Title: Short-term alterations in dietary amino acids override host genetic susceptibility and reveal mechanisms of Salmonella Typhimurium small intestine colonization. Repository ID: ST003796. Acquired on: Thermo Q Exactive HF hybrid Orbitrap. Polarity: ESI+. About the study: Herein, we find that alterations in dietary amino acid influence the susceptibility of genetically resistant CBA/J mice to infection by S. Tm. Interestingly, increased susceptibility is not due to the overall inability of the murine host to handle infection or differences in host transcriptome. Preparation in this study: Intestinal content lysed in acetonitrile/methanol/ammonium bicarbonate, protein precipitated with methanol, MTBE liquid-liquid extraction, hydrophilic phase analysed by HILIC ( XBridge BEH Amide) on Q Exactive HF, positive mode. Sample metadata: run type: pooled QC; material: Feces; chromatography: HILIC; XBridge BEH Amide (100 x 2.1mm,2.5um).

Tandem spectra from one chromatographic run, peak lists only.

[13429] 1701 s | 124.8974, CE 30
# main peaks, over 20%
124.8974	125.1073	125.0711	125.0605

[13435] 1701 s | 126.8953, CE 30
# main peaks, over 20%
126.8954
# other peaks, up to 20%
89.2178	108.8989	116.7161	63.1072	52.0357

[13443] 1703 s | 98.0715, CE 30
# main peaks, over 20%
98.0716	81.0700	55.0504

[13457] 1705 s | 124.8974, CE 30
# main peaks, over 20%
124.8972
# other peaks, up to 20%
100.9090	65.9955

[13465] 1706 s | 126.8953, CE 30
# main peaks, over 20%
126.8952
# other peaks, up to 20%
94.7425	74.2965

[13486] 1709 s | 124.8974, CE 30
# main peaks, over 20%
124.8970
# other peaks, up to 20%
70.9930	60.8906	98.0313

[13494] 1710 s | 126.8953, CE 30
# main peaks, over 20%
126.8952
# other peaks, up to 20%
56.9524	54.0080

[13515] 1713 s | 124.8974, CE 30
# main peaks, over 20%
124.8971
# other peaks, up to 20%
69.0704

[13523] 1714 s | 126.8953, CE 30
# main peaks, over 20%
126.8956
# other peaks, up to 20%
63.0255	75.9928	52.9357	74.9492

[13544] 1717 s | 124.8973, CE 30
# main peaks, over 20%
124.8974
# other peaks, up to 20%
93.9765

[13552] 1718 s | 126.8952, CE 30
# main peaks, over 20%
126.8954	81.0704
# other peaks, up to 20%
123.1367	86.3811	114.4080	78.4691	61.5146

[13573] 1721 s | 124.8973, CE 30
# main peaks, over 20%
124.8972
# other peaks, up to 20%
117.6618	83.3362	85.9834	112.4440	98.4693

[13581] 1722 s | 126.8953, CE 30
# main peaks, over 20%
126.8952
# other peaks, up to 20%
52.9302

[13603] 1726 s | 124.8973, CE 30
# main peaks, over 20%
124.8976
# other peaks, up to 20%
114.9752

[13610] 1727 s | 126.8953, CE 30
# main peaks, over 20%
126.8951
# other peaks, up to 20%
74.3052	82.4314	101.4823	55.8351

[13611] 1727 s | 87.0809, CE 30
# main peaks, over 20%
69.0700	87.0808

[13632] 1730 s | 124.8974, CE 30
# main peaks, over 20%
124.8976
# other peaks, up to 20%
113.9938	69.0445

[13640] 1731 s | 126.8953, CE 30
# main peaks, over 20%
126.8951
# other peaks, up to 20%
121.7878	94.5978	79.1976	56.6489	103.9046

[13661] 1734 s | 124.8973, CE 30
# main peaks, over 20%
125.1073	124.8972
# other peaks, up to 20%
125.0706	125.0594

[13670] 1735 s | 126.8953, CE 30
# main peaks, over 20%
126.8952
# other peaks, up to 20%
61.8223	109.4922	113.0422

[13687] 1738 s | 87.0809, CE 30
# main peaks, over 20%
69.0699	87.0808	52.5677

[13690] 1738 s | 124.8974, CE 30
# main peaks, over 20%
124.8971
# other peaks, up to 20%
105.9309

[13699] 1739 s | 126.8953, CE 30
# main peaks, over 20%
126.8954
# other peaks, up to 20%
100.2860	59.2588	110.5579	50.0157	65.3163	53.2702

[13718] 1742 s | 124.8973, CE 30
# main peaks, over 20%
125.1073	124.8973
# other peaks, up to 20%
125.0705	125.0601

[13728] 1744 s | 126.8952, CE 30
# main peaks, over 20%
126.8952
# other peaks, up to 20%
106.2782	84.3367	58.6539	54.6821	57.4608	59.4846

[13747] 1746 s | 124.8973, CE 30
# main peaks, over 20%
124.8975
# other peaks, up to 20%
66.8880	86.8784

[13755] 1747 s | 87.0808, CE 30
# main peaks, over 20%
69.0699

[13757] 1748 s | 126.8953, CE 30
# main peaks, over 20%
126.8955
# other peaks, up to 20%
84.9140	124.8563

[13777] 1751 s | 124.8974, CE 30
# main peaks, over 20%
124.8975
# other peaks, up to 20%
64.9249	56.9425	81.0278	97.0947

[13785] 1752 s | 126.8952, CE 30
# main peaks, over 20%
126.8953
# other peaks, up to 20%
118.8030	104.2101

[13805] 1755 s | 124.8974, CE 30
# main peaks, over 20%
124.8972
# other peaks, up to 20%
122.9530

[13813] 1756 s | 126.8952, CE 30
# main peaks, over 20%
126.8954
# other peaks, up to 20%
115.8063	113.5535	64.2548	52.6390	73.7759	69.2724	52.8605

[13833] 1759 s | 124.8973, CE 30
# main peaks, over 20%
124.8973
# other peaks, up to 20%
83.0606

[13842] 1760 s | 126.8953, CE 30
# main peaks, over 20%
126.8952
# other peaks, up to 20%
83.3735	106.3877	71.1376	83.8437	50.1592

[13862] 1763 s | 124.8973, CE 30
# main peaks, over 20%
125.1075	124.8973	125.0714
# other peaks, up to 20%
125.0605

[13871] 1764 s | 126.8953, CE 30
# main peaks, over 20%
126.8952
# other peaks, up to 20%
89.8995	76.9552	104.1346

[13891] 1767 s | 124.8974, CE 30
# main peaks, over 20%
124.8973
# other peaks, up to 20%
69.0450

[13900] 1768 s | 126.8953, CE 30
# main peaks, over 20%
126.8955
# other peaks, up to 20%
83.0482	119.4359	51.1702

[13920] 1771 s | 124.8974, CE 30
# main peaks, over 20%
125.1072	124.8975	125.0707
# other peaks, up to 20%
125.0979

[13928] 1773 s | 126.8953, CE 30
# main peaks, over 20%
126.8953
# other peaks, up to 20%
73.9299	63.9522	85.0287

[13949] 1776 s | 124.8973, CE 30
# main peaks, over 20%
124.8975
# other peaks, up to 20%
101.6745	53.3394	100.3292	75.3683

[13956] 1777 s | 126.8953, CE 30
# main peaks, over 20%
126.8955
# other peaks, up to 20%
125.2626	65.5355	118.1887	107.3074	104.8088	56.4238

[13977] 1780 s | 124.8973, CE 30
# main peaks, over 20%
124.8973
# other peaks, up to 20%
115.9611	51.0619

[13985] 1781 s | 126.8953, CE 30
# main peaks, over 20%
126.8951
# other peaks, up to 20%
105.0569	95.1163	122.1007	67.9116

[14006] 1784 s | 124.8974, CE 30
# main peaks, over 20%
124.8973
# other peaks, up to 20%
69.0449	83.9881	60.0587

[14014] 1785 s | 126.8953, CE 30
# main peaks, over 20%
126.8952
# other peaks, up to 20%
101.1342	52.9241	58.1725

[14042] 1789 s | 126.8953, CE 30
# main peaks, over 20%
126.8954
# other peaks, up to 20%
96.9722	64.2817	52.6012

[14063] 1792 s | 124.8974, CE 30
# main peaks, over 20%
124.8975
# other peaks, up to 20%
61.6975	59.4875

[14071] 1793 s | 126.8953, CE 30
# main peaks, over 20%
126.8951
# other peaks, up to 20%
62.5277	124.5178

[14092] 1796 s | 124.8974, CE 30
# main peaks, over 20%
124.8976
# other peaks, up to 20%
60.9955	120.0872

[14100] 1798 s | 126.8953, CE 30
# main peaks, over 20%
126.8951
# other peaks, up to 20%
64.0757	56.7356
